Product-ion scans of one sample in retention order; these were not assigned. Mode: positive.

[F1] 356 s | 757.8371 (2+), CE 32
strong (>30%): 757.8389 748.8333
medium (5-30%): 742.8292 733.8265 749.3239 129.1025 742.3378 748.3532 733.3326 743.3076 739.8287 724.8214 734.3043 110.0719 727.3246 702.3337 740.3224 714.3191

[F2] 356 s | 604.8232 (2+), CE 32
strong (>30%): 604.8240 129.1024
medium (5-30%): 84.0808 590.8276 595.8198 130.1058 240.1344 596.3156
weak (<5%): 591.3267 84.0445 102.0549 222.1236 540.3052 640.3384 131.1074 434.2587 969.5212 185.0915

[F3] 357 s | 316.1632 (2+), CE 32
strong (>30%): 120.0809
medium (5-30%): 156.0777 110.0712 484.2530 207.1123 267.1096 121.0848 86.0963 173.1290 101.0707 302.0580 235.1081 397.2189 249.0962
weak (<5%): 266.1262

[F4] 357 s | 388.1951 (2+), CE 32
strong (>30%): 133.0611 203.1019 231.0955 72.0808 129.1028 87.0555 366.1964
medium (5-30%): 360.1440 120.0820 84.0445 84.0812 70.0656 110.0722 86.0960 187.0722 88.0397 204.1007 74.0604

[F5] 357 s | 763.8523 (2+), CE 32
strong (>30%): 763.8546
medium (5-30%): 748.8474 754.8511 733.8461 755.3370 739.8445 749.3334 740.3322 393.1874
weak (<5%): 734.3286 724.8331 718.8301 746.3445 709.3430 745.3651 129.1028 378.1077 110.0717

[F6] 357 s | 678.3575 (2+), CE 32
strong (>30%): 678.3585
medium (5-30%): 129.1024 120.0810 664.3610 664.8625 604.8256 669.3507 605.3193
weak (<5%): 240.1358 669.8562 222.1242 665.3682 590.8199 655.8493 185.0930 1208.6235 197.1047 110.0716

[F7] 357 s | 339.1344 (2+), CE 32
strong (>30%): 278.1060 301.1085 84.0444 314.1174
medium (5-30%): 278.6059 292.1019 269.1043 317.1016 301.6160 86.0978 320.0765 300.1226 291.1199 323.1275 292.6104 84.0819 387.1541 314.6237

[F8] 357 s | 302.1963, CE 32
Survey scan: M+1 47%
strong (>30%): 302.1997
medium (5-30%): 85.0290 99.0800 50.9075 183.2052 280.8094 243.0615 115.0798

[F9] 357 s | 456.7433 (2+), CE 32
strong (>30%): 110.0717 86.0964 201.1232 129.1020 84.0806 309.0785 70.0653
medium (5-30%): 120.0812 571.2950 84.0446 791.6787 256.2792 156.0999 83.3371 183.0778 129.3102 182.3887 77.6526

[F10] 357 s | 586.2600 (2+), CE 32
strong (>30%): 110.0716 129.1021 86.0962 84.0807 84.0446
medium (5-30%): 201.1241 101.0713 187.1445 302.8079 83.0602 97.0652 156.0751 747.3742

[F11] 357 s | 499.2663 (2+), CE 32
strong (>30%): 110.0717 129.1023 86.0967 70.0652 84.0811 84.0447 490.2336
medium (5-30%): 494.2364 136.0764 72.0813 156.0765 504.2488 630.2856 434.2119 302.7831 102.0551 223.1111 81.0710

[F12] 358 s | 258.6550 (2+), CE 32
strong (>30%): 84.0443 129.1022 84.0810 86.0967 85.0286 240.1343 250.6962 218.8688 104.1070 56.0500
medium (5-30%): 243.9289 164.9003 229.9280 127.0512 389.2444 371.2348 244.9258 183.9143

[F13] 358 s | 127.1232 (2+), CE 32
strong (>30%): 113.0190 82.0652
medium (5-30%): 84.0809 99.0036 95.0084 109.0265 100.0745 71.0486
weak (<5%): 127.1210 80.9919

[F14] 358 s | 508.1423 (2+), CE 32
strong (>30%): 508.1409
medium (5-30%): 993.2971 110.0716 129.1025 994.2919 72.0810 86.0963 84.0442 84.0805
weak (<5%): 120.0812 136.0760 201.1253 147.0769 498.2204 975.2778 498.7132 215.6627 102.0555

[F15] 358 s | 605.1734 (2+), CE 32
strong (>30%): 605.1776 129.1023 110.0714
medium (5-30%): 84.0809 1187.3721 597.2919 84.0445 186.1234 703.4005 1188.3451 703.6229 86.0963 201.1239 130.1064 136.0753 595.8212 141.1033 209.0957

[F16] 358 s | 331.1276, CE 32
strong (>30%): 110.0718 84.0805 98.9843 70.0656 312.1821 223.1606 191.0632 84.0439

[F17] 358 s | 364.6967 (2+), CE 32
strong (>30%): 110.0716 84.0445 88.0391 232.1437 156.0772 315.1919 297.1843 304.6516 133.0619
medium (5-30%): 370.6751 306.1339 101.0716 70.0655 304.1561 129.0662 369.1963 175.1190 70.0289

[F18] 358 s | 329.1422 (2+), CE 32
strong (>30%): 86.0967 201.1240 306.6100 98.9844
medium (5-30%): 110.0714 320.1379 84.0449 84.0816 298.1211 159.0763 313.0656 189.0540 312.0658 266.1591 132.1024 378.2116 129.1030 376.1160

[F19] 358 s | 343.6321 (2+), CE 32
strong (>30%): 72.0805 187.1084 201.1219 84.0436 86.0962 315.8839 84.0813 355.6475 240.8237 208.8869 163.1855 106.4525 69.5286 115.8549

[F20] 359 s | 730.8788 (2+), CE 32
strong (>30%): 730.8853
medium (5-30%): 120.0809 129.1025 110.0711 678.3648
weak (<5%): 892.4601 604.8276 664.3629 721.8794 605.3240 240.1357 566.2538 782.4475 867.4983 722.3810 185.0951 279.1490 106.0502

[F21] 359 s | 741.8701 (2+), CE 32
strong (>30%): 741.8799
medium (5-30%): 110.0713 129.1021 733.3408 724.3469 453.9196
weak (<5%): 123.0627

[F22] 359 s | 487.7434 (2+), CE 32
strong (>30%): 187.1079 72.0808 215.1026 444.2864 120.0809 760.3828 661.3157
medium (5-30%): 532.2741 201.1238 188.1152 604.8269 129.1019 106.0500 229.1171 380.6952 142.0864 127.0872 202.1343

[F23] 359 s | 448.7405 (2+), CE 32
strong (>30%): 110.0714 448.7401 72.0809
medium (5-30%): 213.0982 84.0446 84.0807 86.0965 129.1030 684.3802 269.1254 201.1245 656.3870 411.2236 74.0600 286.1501 397.2268 136.0760 585.3114

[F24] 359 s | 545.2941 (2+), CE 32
strong (>30%): 110.0715 545.2976 156.0769 251.1502 86.0965
medium (5-30%): 223.1552 839.4347 178.1348 84.0445 584.9290 129.1027 101.0707 84.0811 585.2660 934.5143 269.1642 111.0749 821.4317

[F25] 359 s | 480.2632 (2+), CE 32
strong (>30%): 480.2610 84.0809 471.2585 129.1026 110.0716
medium (5-30%): 471.7611 397.7322 186.1244 84.0446 462.2604 304.1524 195.0872 72.0805 444.2882 406.7332 102.0546 148.0602 398.2344

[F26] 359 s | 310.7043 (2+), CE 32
strong (>30%): 310.7045 84.0809 279.1893 257.1939
medium (5-30%): 336.2538 265.1912 288.1962 288.7060 110.0710 279.6891 130.0867 287.7006 278.6953 256.1884 86.0963 222.1570 257.6942 491.3220

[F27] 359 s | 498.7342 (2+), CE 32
strong (>30%): 136.0759 110.0715 84.0446 498.7350 156.0770 129.0666 86.0965 129.1018
medium (5-30%): 240.0974 201.1237 530.9629 585.3188 531.2926 84.0810 492.6207 585.6461 212.1034 454.9269

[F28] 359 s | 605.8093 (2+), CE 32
strong (>30%): 605.8139 110.0717 129.1030 1187.3777 84.0811 136.0759 84.0446 597.2933
medium (5-30%): 1188.3501 186.1229 703.6102 86.0967 597.7929 545.2927 703.8602 201.1260 460.2763 1189.3311

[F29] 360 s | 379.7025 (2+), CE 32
strong (>30%): 313.1841 72.0811 84.0803 110.0720 221.2115

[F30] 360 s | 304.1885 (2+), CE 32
strong (>30%): 130.0500 84.0444 415.2961
medium (5-30%): 433.3056 416.2971 272.6716 85.0282 286.6714 147.0771 350.2335 232.1516 84.0810 332.2192 434.3086 478.3292 254.6628 397.2867 278.1584

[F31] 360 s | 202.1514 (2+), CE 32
strong (>30%): 174.0513 158.1072 72.0808 144.1090 189.0008 160.0145 137.1010 331.2352 215.5676 84.9594 314.2099 172.1198
medium (5-30%): 129.0916 159.0113 185.0045 55.0544 50.4146 50.1097

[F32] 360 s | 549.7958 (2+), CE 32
strong (>30%): 549.7941 84.0808
medium (5-30%): 110.0715 541.2818 129.1027 136.0755 84.0445 462.2971 541.7819 133.0615 101.0711 86.0967 145.0610 547.3110 532.7587
weak (<5%): 87.0554 540.7842 195.0871

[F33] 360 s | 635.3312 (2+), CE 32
strong (>30%): 110.0713 201.1240 126.0550 138.0545 144.0655 186.0755 101.0709 204.0867 129.1023
medium (5-30%): 132.1017 759.3878 691.6984 243.1336 229.1176 759.7252 197.1282 343.1591 802.4113

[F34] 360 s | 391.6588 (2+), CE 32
strong (>30%): 149.0233 201.1224
medium (5-30%): 86.0961 110.0712 167.0335 71.0850 472.1963 84.0805 120.0780 531.5507 82.0005 393.2857 175.1190 113.9527 126.6600

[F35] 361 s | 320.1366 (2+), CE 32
strong (>30%): 70.0655 297.1777 110.0714 220.8882 81.0707 412.1980 312.1643 88.0021 107.5389

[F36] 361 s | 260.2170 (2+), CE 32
strong (>30%): 251.7042 260.2209 112.1122 227.9388
medium (5-30%): 183.9124 84.0811 391.2950 252.2064 58.0653 213.9599 203.9385 213.9199 185.9276 231.9714 168.9257 98.0959 462.3766 219.0146

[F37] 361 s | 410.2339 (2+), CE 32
strong (>30%): 410.2352 84.0808
medium (5-30%): 129.1025 460.2808 110.0715 442.2720 130.0860 147.1128 401.2299 195.0854
weak (<5%): 315.1987 401.7263 527.2897 84.0439 545.2969 332.1931 469.2509 461.2841

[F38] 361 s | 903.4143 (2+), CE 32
strong (>30%): 903.4116
medium (5-30%): 201.1236 894.9003 674.8256 253.0944 1096.5557
weak (<5%): 894.4042 895.3960 1211.5576 129.1027 675.3214 710.2856 216.0970 292.1277 1097.5365 229.1179 1348.6201 812.8627

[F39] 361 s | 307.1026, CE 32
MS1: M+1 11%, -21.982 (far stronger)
strong (>30%): 307.1028 216.0482
medium (5-30%): 158.0182
weak (<5%): 160.0343 149.0678 216.0005 77.9688 116.9920 110.0700

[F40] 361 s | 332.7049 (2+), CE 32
strong (>30%): 332.7049 323.7001 314.6931 305.6872 319.0962 315.1940
medium (5-30%): 324.2017 110.0713 301.0880 306.1910 70.0654 175.1194 112.0866 157.0179 156.0782 291.6942 156.5931 147.5886

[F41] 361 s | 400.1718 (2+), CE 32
strong (>30%): 86.0966 110.0719 70.0655
medium (5-30%): 253.0934 84.0810 285.1346 302.7855 69.0700 686.2463 88.0393 526.2404 183.1132 235.0876 229.1530 257.1396 156.0777 350.1109 696.4111

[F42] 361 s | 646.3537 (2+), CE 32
strong (>30%): 646.3474 110.0715 201.1236 637.3499 156.0769 785.7585
medium (5-30%): 637.8483 786.0931 129.1026 470.2422 101.0712 133.0613 786.4266 444.2895 431.2734 251.1502 237.1259 734.7315

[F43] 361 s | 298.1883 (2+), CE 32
strong (>30%): 300.0623 289.1836 84.0809
medium (5-30%): 282.0525 289.6854 280.1754 284.0285 301.0620 281.0501 283.0393 280.6789 430.2642 334.2390 84.9602 266.0223 449.2717
weak (<5%): 316.2279 257.1785

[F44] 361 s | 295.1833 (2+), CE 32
strong (>30%): 193.0722 281.0737 251.0228 130.0498 250.8908 268.9967 415.2930 236.8775 313.0253 154.0627
medium (5-30%): 253.0769 271.0140 84.0445 262.8940 208.8816 268.9030 253.0034 190.8742

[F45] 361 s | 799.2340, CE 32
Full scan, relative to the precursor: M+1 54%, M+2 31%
strong (>30%): 799.2340
medium (5-30%): 110.0716
weak (<5%): 70.0652 363.8124 598.8591 502.6071 86.0968 129.1040 84.0437

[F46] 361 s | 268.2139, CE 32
strong (>30%): 112.1122 84.0811 58.0653 268.2120 218.1692

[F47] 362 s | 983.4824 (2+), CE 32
strong (>30%): 983.4732
medium (5-30%): 1051.5450 319.1399
weak (<5%): 235.1185 224.1032 817.4264 1052.5457 157.0974 892.9630 974.4677 329.1444 974.9650 311.1362 185.0921 301.1369 871.4341 893.4164 632.3145

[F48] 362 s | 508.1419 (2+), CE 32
strong (>30%): 508.1414 110.0715
medium (5-30%): 993.2904 84.0445 136.0758 86.0963 201.1228 84.0809 994.2892 209.1395 129.1023 72.0808 182.0828 502.9778 165.0551
weak (<5%): 237.1360 302.7804 120.0812

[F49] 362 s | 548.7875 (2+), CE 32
strong (>30%): 548.7874 84.0809
medium (5-30%): 110.0717 540.2749 136.0758 129.1023 460.2799 84.0446 133.0614 540.7736 531.7643 545.2974
weak (<5%): 527.2825 482.7591 101.0713 195.0841 474.2438 315.1970

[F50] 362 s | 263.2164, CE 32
strong (>30%): 116.0707 120.0809
medium (5-30%): 70.0653

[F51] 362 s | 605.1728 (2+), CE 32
strong (>30%): 605.1699
medium (5-30%): 86.0966 110.0716 1187.3593 697.3340 697.0306 1188.3394 697.6599 129.1025 187.1426 84.0444 583.8336
weak (<5%): 136.0750 84.0805 197.1280 101.0704 215.1386 201.1221

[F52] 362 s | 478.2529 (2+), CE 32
strong (>30%): 110.0716 129.1023 156.0770 84.0812 70.0652
medium (5-30%): 120.0804 84.0441 460.2432 86.0969 136.0767 201.1245 101.0703 462.2034 556.5894 416.2570 75.0559 72.4913 87.0554

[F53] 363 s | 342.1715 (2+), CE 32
strong (>30%): 201.1234 156.0769 86.0965 110.0714
medium (5-30%): 455.2244 269.1607 156.1022 183.1125 141.1020 202.1263 229.1187 88.0393 456.2282
weak (<5%): 159.0766 157.0797

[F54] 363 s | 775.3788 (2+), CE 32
strong (>30%): 775.3723 600.2806
medium (5-30%): 110.0711 766.3582 600.7697 766.8699 129.1016 473.2269 360.1341 442.2774 1365.2444 231.0971 130.0888 201.1207 156.6147 204.0896 187.1459 138.0564

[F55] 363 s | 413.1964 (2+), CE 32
strong (>30%): 301.1410 110.0711 201.1235 136.0625 86.0963 70.0653 84.0815
medium (5-30%): 216.4600 129.1022 88.0392 84.0446 172.7877 59.3045

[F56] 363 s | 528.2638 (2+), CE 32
strong (>30%): 110.0716 86.0964 84.0443 129.1018 84.0803
medium (5-30%): 101.0706 156.0767 136.0742 87.0558 133.8464 294.6844

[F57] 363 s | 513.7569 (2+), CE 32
strong (>30%): 110.0715 495.3083 72.0810 74.0605 84.0445 84.0811 136.0760
medium (5-30%): 86.0967 129.1023 645.3240 645.0020 496.3122 477.3015 130.0869 513.7610 505.0035 504.7481 651.3235

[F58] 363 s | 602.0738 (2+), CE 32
strong (>30%): 201.1236 86.0965 84.0445 110.0715 129.1022 101.0711 132.1021
medium (5-30%): 716.0421 715.7105 84.0809 243.1340 229.1188 126.0558 716.3755 721.7023 186.0806 197.1284 710.0367

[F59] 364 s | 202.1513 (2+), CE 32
strong (>30%): 87.1001 86.0964 157.1057 142.1063 174.0514 184.1160 185.1006
medium (5-30%): 189.0010 160.0144 84.9599 72.0801 139.0947 141.1019 100.0398 156.1018 101.0423 215.7883 129.6628

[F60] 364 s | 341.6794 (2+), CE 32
strong (>30%): 201.1234 156.0769 86.0964 110.0714
medium (5-30%): 455.2256 269.1610 183.1128 88.0394 141.1023 454.2393 156.1021 229.1186
weak (<5%): 437.2151 158.0925

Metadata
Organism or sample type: Homo sapiens
Mass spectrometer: Thermo Q Exactive HF-X Orbitrap
Preparation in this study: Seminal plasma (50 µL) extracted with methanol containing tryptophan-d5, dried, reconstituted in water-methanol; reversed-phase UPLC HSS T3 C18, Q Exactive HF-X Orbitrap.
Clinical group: normal semen quality
Birth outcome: Not-live birth
Material: seminal plasma
Sample: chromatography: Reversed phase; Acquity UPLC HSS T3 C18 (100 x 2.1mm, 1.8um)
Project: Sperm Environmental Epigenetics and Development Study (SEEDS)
